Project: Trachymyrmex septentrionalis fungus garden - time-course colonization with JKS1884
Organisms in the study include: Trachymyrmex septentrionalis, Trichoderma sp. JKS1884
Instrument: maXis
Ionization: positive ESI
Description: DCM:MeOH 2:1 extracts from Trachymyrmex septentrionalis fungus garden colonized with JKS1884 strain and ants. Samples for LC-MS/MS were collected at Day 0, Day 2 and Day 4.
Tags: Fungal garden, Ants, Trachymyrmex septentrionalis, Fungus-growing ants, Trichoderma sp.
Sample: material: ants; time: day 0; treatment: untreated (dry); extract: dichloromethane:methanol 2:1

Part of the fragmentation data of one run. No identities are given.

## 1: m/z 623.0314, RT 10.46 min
above 10% of base peak: 289.948, 331.955, 393.966, 455.984, 475.994, 477.988, 540.006, 558.013, 623.034 | below 10%: 287.945, 290.920, 291.934, 349.961, 351.962, 373.958, 413.970, 415.977, 457.979

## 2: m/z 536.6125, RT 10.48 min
above 10% of base peak: 282.278, 300.324, 536.611 | below 10%: 281.293, 283.281, 284.334, 299.305, 301.325, 534.597

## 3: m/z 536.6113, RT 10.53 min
above 10% of base peak: 282.278, 300.326, 536.611 | below 10%: 110.104, 201.029, 256.266, 281.301, 283.284, 284.289, 284.331, 285.334, 299.305, 301.328, 328.352, 494.519, 534.596

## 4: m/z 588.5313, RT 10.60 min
above 10% of base peak: 97.106, 217.121, 258.210, 326.300, 340.397, 408.156, 424.238, 493.991, 519.406, 520.283, 588.528

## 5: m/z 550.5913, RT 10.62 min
above 10% of base peak: 267.269, 296.324, 550.588 | below 10%: 125.093, 175.089, 187.110, 195.100, 195.141, 208.200, 282.259, 284.331, 300.319, 338.380, 356.393, 357.389, 394.136, 510.936, 548.611

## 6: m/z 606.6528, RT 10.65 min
above 10% of base peak: 606.653 | below 10%: 123.134, 177.057, 198.990, 231.066, 267.274, 295.112, 300.356, 301.284, 324.333, 344.154, 352.391, 352.418, 393.220, 565.275, 567.001, 604.598, 604.680

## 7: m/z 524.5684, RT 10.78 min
above 10% of base peak: 268.307, 352.362, 354.368, 370.368, 522.556, 522.594 | below 10%: 95.086, 111.121, 270.281, 270.305, 296.330, 298.315, 323.329, 336.355, 371.369, 452.387, 506.545, 521.574

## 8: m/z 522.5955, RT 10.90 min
above 10% of base peak: 239.235, 267.263, 268.294, 296.332, 352.356, 520.580, 522.594 | below 10%: 109.108, 167.073, 241.033, 270.318, 296.291, 300.341, 370.363, 475.936, 506.556, 507.570

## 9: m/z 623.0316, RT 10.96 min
above 10% of base peak: 204.971, 212.917, 291.939, 331.958, 351.964, 373.969, 393.974, 411.977, 413.972, 415.975, 455.989, 475.991, 477.989, 540.006, 541.012, 558.020, 621.415, 623.034

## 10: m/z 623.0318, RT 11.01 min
above 10% of base peak: 267.941, 289.940, 290.943, 329.958, 331.956, 393.969, 395.961, 413.980, 455.988, 457.981, 475.991, 477.990, 540.001, 541.013, 558.016, 619.460, 621.422, 623.033

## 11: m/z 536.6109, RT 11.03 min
above 10% of base peak: 300.325, 536.611 | below 10%: 281.297, 282.280, 282.318, 283.275, 283.320, 284.297, 284.332, 285.329, 299.304, 301.331, 326.822, 338.375, 340.393, 397.122, 498.914, 534.593

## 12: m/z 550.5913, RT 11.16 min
above 10% of base peak: 296.335, 550.590 | below 10%: 95.089, 109.100, 115.076, 115.967, 123.044, 135.965, 139.041, 156.181, 219.060, 233.128, 267.266, 284.334, 296.295, 356.390, 534.604, 548.637

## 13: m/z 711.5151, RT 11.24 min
above 10% of base peak: 339.288, 439.205, 495.269, 496.289, 551.331, 607.386, 608.393, 643.530, 644.537, 645.539 | below 10%: 265.254, 273.103, 440.204, 496.245, 643.430, 663.444, 664.462, 665.454

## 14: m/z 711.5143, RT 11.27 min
above 10% of base peak: 495.272, 551.330, 552.337, 607.392, 643.525, 644.532, 645.536 | below 10%: 177.168, 339.289, 496.271, 608.384, 644.475, 663.475

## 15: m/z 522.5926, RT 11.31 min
above 10% of base peak: 239.239, 520.581, 522.596 | below 10%: 109.106, 158.970, 158.994, 203.169, 227.047, 242.246, 267.249, 268.300, 284.330, 285.272, 296.325, 298.312, 343.088, 383.167, 388.181

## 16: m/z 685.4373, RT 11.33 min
above 10% of base peak: 685.432 | below 10%: 177.089, 180.110, 203.182, 209.087, 213.145, 239.067, 280.312, 317.175, 351.175, 370.343, 470.291, 496.553, 547.286, 682.458

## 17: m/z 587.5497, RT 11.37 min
above 10% of base peak: 587.544 | below 10%: 111.117, 253.103, 262.154, 266.991, 282.276, 288.034, 340.402, 344.188, 516.245, 558.026, 584.612

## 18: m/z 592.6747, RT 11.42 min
above 10% of base peak: 592.673 | below 10%: 140.976, 219.922, 284.328, 293.211, 309.324, 310.312, 314.296, 340.392, 343.145, 588.552, 589.420, 589.537, 590.437, 590.558, 590.652

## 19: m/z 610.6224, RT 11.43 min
above 10% of base peak: 281.296, 282.279, 283.284, 299.302, 309.322, 310.310, 311.306, 327.339, 565.558, 607.660, 608.670 | below 10%: 201.162, 211.013, 296.303, 300.308, 329.353, 417.214, 607.586

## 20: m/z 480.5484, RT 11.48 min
above 10% of base peak: 356.387, 480.549 | below 10%: 107.088, 108.996, 150.134, 189.048, 224.230, 228.234, 228.271, 256.303, 301.321, 318.204, 328.359, 352.356, 357.387, 370.380, 384.037, 478.537

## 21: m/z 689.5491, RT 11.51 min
above 10% of base peak: 433.304, 434.308, 435.318, 686.433, 687.438, 689.550 | below 10%: 95.083, 118.966, 188.154, 379.329, 451.320, 549.495, 671.470

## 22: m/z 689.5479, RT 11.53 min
above 10% of base peak: 433.304, 434.311, 689.549 | below 10%: 377.318, 435.310, 686.438, 687.429

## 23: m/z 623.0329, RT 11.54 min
above 10% of base peak: 102.042, 245.937, 282.276, 289.941, 393.974, 395.966, 415.969, 455.985, 475.993, 477.987, 478.978, 540.009, 541.006, 558.004, 558.036, 623.029 | below 10%: 95.088, 252.928

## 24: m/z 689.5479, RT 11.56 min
above 10% of base peak: 433.307, 434.311, 689.546 | below 10%: 671.529, 686.430

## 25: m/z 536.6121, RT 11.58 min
above 10% of base peak: 300.326, 536.609 | below 10%: 117.965, 184.132, 196.188, 225.049, 226.901, 282.278, 282.319, 283.284, 284.327, 285.330, 286.336, 291.166, 301.327, 312.359, 338.385, 534.598

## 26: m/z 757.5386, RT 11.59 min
above 10% of base peak: 433.306, 434.308, 435.310, 689.548, 690.557 | below 10%: 147.072, 187.113, 225.048, 239.086, 299.061, 393.309, 433.213, 450.186, 551.504, 671.561, 687.413, 691.563, 692.560

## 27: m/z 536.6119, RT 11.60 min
above 10% of base peak: 536.611 | below 10%: 115.955, 152.995, 254.262, 282.281, 282.323, 284.331, 285.333, 286.338, 300.326, 301.323, 309.270, 310.169, 534.559, 534.599

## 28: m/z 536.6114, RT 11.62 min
above 10% of base peak: 300.322, 536.610 | below 10%: 256.260, 258.114, 258.274, 281.296, 282.277, 282.315, 284.328, 285.332, 301.327, 338.375, 351.172, 363.796, 459.300, 520.542, 534.259, 534.600

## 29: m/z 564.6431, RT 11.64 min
above 10% of base peak: 282.279, 310.308, 564.642 | below 10%: 96.092, 109.103, 167.071, 252.275, 270.279, 283.283, 284.331, 285.326, 299.308, 300.284, 309.316, 312.320, 327.335, 562.332, 562.638

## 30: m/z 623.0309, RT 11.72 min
above 10% of base peak: 247.931, 289.936, 393.980, 411.984, 413.982, 455.985, 475.998, 477.991, 540.005, 558.019, 623.036 | below 10%: 135.041, 185.954, 287.940, 292.926, 331.950, 373.960, 457.974

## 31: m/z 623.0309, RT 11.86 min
above 10% of base peak: 250.972, 282.277, 331.965, 351.963, 413.975, 415.978, 455.987, 475.992, 477.945, 477.986, 540.008, 541.005, 558.025, 559.008, 604.640, 620.713, 621.433, 623.031

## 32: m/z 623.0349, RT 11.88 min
above 10% of base peak: 229.958, 245.937, 287.939, 291.939, 310.940, 312.296, 329.958, 333.952, 393.964, 415.976, 455.987, 475.986, 477.992, 540.002, 558.009, 620.696, 621.419, 623.032

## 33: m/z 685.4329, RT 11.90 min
above 10% of base peak: 619.507, 685.433 | below 10%: 487.063, 570.108, 650.979

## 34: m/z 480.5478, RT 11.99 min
above 10% of base peak: 328.359, 480.547 | below 10%: 125.094, 133.085, 140.067, 158.153, 212.980, 226.243, 228.265, 256.296, 284.327, 310.339, 329.358, 338.384, 356.389, 357.362, 357.393

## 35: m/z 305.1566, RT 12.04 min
above 10% of base peak: 305.156 | below 10%: 109.103, 118.074, 193.083, 208.178, 235.115, 303.147

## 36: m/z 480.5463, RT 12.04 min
above 10% of base peak: 328.360, 480.548 | below 10%: 179.067, 200.235, 228.277, 231.013, 256.300, 284.244, 310.342, 323.097, 329.356, 338.376, 339.392, 340.398, 346.152, 356.388, 478.530, 478.563

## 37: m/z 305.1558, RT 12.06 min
above 10% of base peak: 305.156 | below 10%: 128.051, 147.117, 161.104, 173.134, 184.885, 212.233, 231.087, 235.095, 235.201, 236.899, 303.142, 303.175

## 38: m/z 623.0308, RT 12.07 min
above 10% of base peak: 270.277, 329.967, 331.954, 333.947, 351.961, 353.952, 393.976, 413.971, 415.965, 455.989, 475.989, 477.992, 540.003, 558.019, 621.431 | below 10%: 254.920, 457.973, 541.012

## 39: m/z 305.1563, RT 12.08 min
above 10% of base peak: 305.156 | below 10%: 163.151, 191.138, 212.208, 243.132, 244.106, 259.055, 289.142, 303.136

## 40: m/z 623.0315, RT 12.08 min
above 10% of base peak: 290.928, 291.942, 329.953, 351.963, 373.966, 393.969, 413.977, 455.980, 457.987, 475.992, 477.989, 540.003, 541.013, 558.016, 623.029 | below 10%: 416.947, 478.992, 621.425

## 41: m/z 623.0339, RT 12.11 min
above 10% of base peak: 393.969, 413.972, 415.975, 455.990, 475.991, 477.990, 540.004, 558.018, 623.030 | below 10%: 267.942, 269.936, 291.938, 308.937, 331.953, 352.939, 478.993, 541.014, 621.418

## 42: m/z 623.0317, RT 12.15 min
above 10% of base peak: 331.952, 393.969, 413.978, 415.970, 455.989, 475.992, 477.987, 540.006, 558.015, 623.031 | below 10%: 289.943, 291.943, 333.950, 351.959, 457.983, 478.987, 541.012, 621.421

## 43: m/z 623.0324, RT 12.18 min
above 10% of base peak: 331.952, 393.973, 413.979, 415.972, 455.985, 475.992, 477.987, 540.006, 541.007, 558.017, 623.033 | below 10%: 204.973, 289.945, 311.947, 351.961, 353.958, 395.964, 457.987

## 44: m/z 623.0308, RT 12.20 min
above 10% of base peak: 331.954, 393.968, 413.978, 415.971, 455.986, 475.994, 477.985, 540.007, 541.011, 558.018, 623.031 | below 10%: 125.993, 287.948, 289.941, 291.935, 329.957, 351.957, 457.984

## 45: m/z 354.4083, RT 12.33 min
above 10% of base peak: 230.141, 354.408 | below 10%: 124.085, 131.066, 138.124, 147.191, 148.090, 149.073, 156.939, 182.056, 213.115, 217.085, 226.949, 231.145, 237.113, 240.902, 295.167, 314.204

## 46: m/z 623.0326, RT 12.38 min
above 10% of base peak: 331.954, 393.969, 413.975, 415.972, 455.987, 475.993, 477.989, 540.005, 541.009, 558.016, 623.032 | below 10%: 287.948, 289.943, 351.958, 353.956, 373.962, 457.983, 478.984

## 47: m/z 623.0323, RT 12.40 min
above 10% of base peak: 331.951, 393.971, 413.977, 415.971, 455.987, 475.993, 477.989, 540.006, 541.009, 558.016, 623.032 | below 10%: 289.942, 291.938, 351.959, 353.954, 457.982, 478.989, 559.021

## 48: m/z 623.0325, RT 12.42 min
above 10% of base peak: 331.953, 393.970, 413.975, 415.972, 455.987, 475.993, 477.988, 540.005, 541.008, 558.015, 623.032 | below 10%: 269.936, 289.943, 351.960, 353.954, 457.983, 478.992, 559.018

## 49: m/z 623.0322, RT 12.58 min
above 10% of base peak: 331.953, 393.970, 413.975, 415.972, 455.987, 475.993, 477.989, 540.005, 541.009, 558.016, 623.031 | below 10%: 269.936, 289.943, 290.927, 351.959, 353.955, 373.964, 457.984

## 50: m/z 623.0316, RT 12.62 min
above 10% of base peak: 331.953, 393.969, 413.976, 415.973, 455.987, 475.994, 477.989, 540.006, 541.010, 558.016, 623.032 | below 10%: 289.942, 291.938, 333.949, 351.960, 353.956, 457.984, 478.987

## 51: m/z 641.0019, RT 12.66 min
above 10% of base peak: 250.941, 518.007, 540.013, 582.017, 602.025, 603.002, 622.033, 641.007 | below 10%: 129.110, 206.037, 214.918, 319.939, 389.942, 434.729, 470.261, 497.023, 518.128, 637.969

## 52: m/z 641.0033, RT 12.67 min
above 10% of base peak: 435.976, 540.011, 602.024, 603.023, 622.040 | below 10%: 166.155, 353.003, 375.957, 396.876, 414.975, 430.821, 433.338, 439.158, 459.126, 493.362, 517.081, 582.032, 621.993

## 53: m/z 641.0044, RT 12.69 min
above 10% of base peak: 602.025, 603.028 | below 10%: 266.921, 282.846, 299.158, 383.220, 437.733, 455.984, 457.857, 526.708, 530.875, 553.862, 582.010, 601.956, 622.033, 632.502, 637.994, 641.010

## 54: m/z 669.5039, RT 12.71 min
above 10% of base peak: 602.018, 622.029, 623.029 | below 10%: 540.003, 624.022, 640.998

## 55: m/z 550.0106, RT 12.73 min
above 10% of base peak: 115.962, 119.955, 133.971, 134.980, 151.980, 202.958, 231.905, 238.923, 321.941, 337.211 | below 10%: 174.874, 331.216, 341.956, 424.481, 433.769, 509.489, 526.986, 548.052

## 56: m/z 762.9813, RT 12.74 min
above 10% of base peak: 520.000, 540.007, 602.021, 622.034, 655.953, 676.971, 677.969, 678.983, 693.960, 693.995, 695.975, 696.982, 705.980, 720.959, 721.960, 722.966, 739.963, 740.964

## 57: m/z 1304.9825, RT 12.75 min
above 10% of base peak: 622.028, 623.047, 683.958, 701.962, 703.958, 704.964, 1304.975 | below 10%: 101.064, 681.965, 685.943, 700.617, 702.911, 711.963, 713.962, 859.452, 892.708, 945.803, 1000.413

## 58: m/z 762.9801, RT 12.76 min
above 10% of base peak: 540.005, 564.030, 602.026, 622.025, 677.963, 678.971, 693.962, 695.975, 696.975, 705.980, 721.956, 737.978, 739.962, 740.977 | below 10%: 247.939, 393.969, 413.989, 741.969

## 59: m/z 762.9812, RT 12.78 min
above 10% of base peak: 457.975, 477.990, 502.014, 520.008, 540.007, 541.014, 602.023, 603.018, 622.023, 675.962, 677.963, 678.960, 695.981, 696.969, 721.962, 722.952, 739.971, 740.970

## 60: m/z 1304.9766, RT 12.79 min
above 10% of base peak: 622.031, 683.936, 701.961, 702.967, 703.959, 1304.983 | below 10%: 230.894, 575.734, 623.057, 640.718, 704.947, 705.010, 711.952, 713.965, 726.962, 862.837, 928.759, 982.659

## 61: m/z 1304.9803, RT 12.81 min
above 10% of base peak: 622.024, 683.965, 701.960, 702.977, 703.960, 711.953, 1304.976 | below 10%: 589.839, 602.585, 623.039, 638.560, 644.006, 685.952, 701.866, 724.981, 922.029, 987.890, 1079.693

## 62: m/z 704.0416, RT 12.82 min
above 10% of base peak: 602.027, 622.028, 644.012, 645.033 | below 10%: 156.991, 230.884, 234.964, 250.936, 288.922, 397.312, 455.784, 501.006, 558.029, 589.327, 606.981, 609.683, 646.028, 668.811

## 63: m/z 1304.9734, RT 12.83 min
above 10% of base peak: 622.025, 623.029, 683.951, 701.962, 702.966, 703.965, 1304.972 | below 10%: 571.857, 637.946, 685.960, 704.990, 711.969, 713.967, 812.695, 815.858, 893.363, 924.317, 944.027

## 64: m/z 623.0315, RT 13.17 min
above 10% of base peak: 331.953, 393.969, 413.976, 415.972, 455.986, 475.992, 477.988, 540.004, 541.008, 558.016, 623.031 | below 10%: 287.946, 289.943, 333.948, 351.959, 353.954, 395.965, 457.981

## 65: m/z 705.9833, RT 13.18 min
above 10% of base peak: 602.018, 603.024, 622.032, 644.009, 645.016, 685.975, 705.982 | below 10%: 457.397, 523.716, 582.009, 637.961, 641.030, 643.902, 645.957, 677.899, 688.020

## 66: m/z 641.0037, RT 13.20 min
above 10% of base peak: 602.023, 641.004 | below 10%: 272.097, 329.957, 335.011, 371.927, 433.956, 479.989, 560.024, 582.001, 582.047, 585.154, 603.012, 604.037, 622.034

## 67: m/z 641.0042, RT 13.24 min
above 10% of base peak: 540.007, 582.006, 602.028, 603.022, 641.006 | below 10%: 253.988, 311.172, 337.036, 352.023, 393.963, 455.018, 518.010, 583.705, 601.948, 605.041, 617.976

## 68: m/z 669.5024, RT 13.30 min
above 10% of base peak: 540.000, 602.025, 622.028, 623.023 | below 10%: 477.995, 514.776, 621.961, 624.025

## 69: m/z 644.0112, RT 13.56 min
above 10% of base peak: 582.013, 602.028, 644.012 | below 10%: 223.127, 247.935, 253.007, 253.953, 355.187, 357.015, 400.927, 489.124, 518.003, 521.998, 538.006, 539.998, 603.030, 604.038, 640.250

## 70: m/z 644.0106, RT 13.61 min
above 10% of base peak: 602.024, 644.012 | below 10%: 120.002, 136.994, 234.880, 274.042, 304.963, 410.952, 449.818, 475.990, 517.950, 542.012, 562.004, 601.960, 603.016, 617.969, 635.963

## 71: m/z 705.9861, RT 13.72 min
above 10% of base peak: 582.025, 602.022, 644.012, 645.002, 685.972, 705.987 | below 10%: 299.929, 371.968, 390.882, 434.754, 467.056, 472.815, 518.006, 524.166, 591.022, 617.975, 622.044, 637.981

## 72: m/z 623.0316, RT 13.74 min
above 10% of base peak: 331.952, 393.968, 413.975, 415.972, 455.986, 475.992, 477.988, 540.005, 541.007, 558.016, 623.032 | below 10%: 287.947, 289.942, 329.957, 351.959, 353.954, 457.984, 478.988

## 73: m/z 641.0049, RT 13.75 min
above 10% of base peak: 188.004, 602.025, 603.021 | below 10%: 307.020, 449.168, 517.950, 517.998, 536.427, 540.020, 582.006, 604.766, 617.968

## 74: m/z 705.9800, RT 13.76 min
above 10% of base peak: 602.019, 622.033, 644.015, 645.015, 705.978 | below 10%: 151.983, 193.991, 320.977, 517.998, 572.739, 582.010, 586.737, 603.010, 683.970, 685.964, 703.992
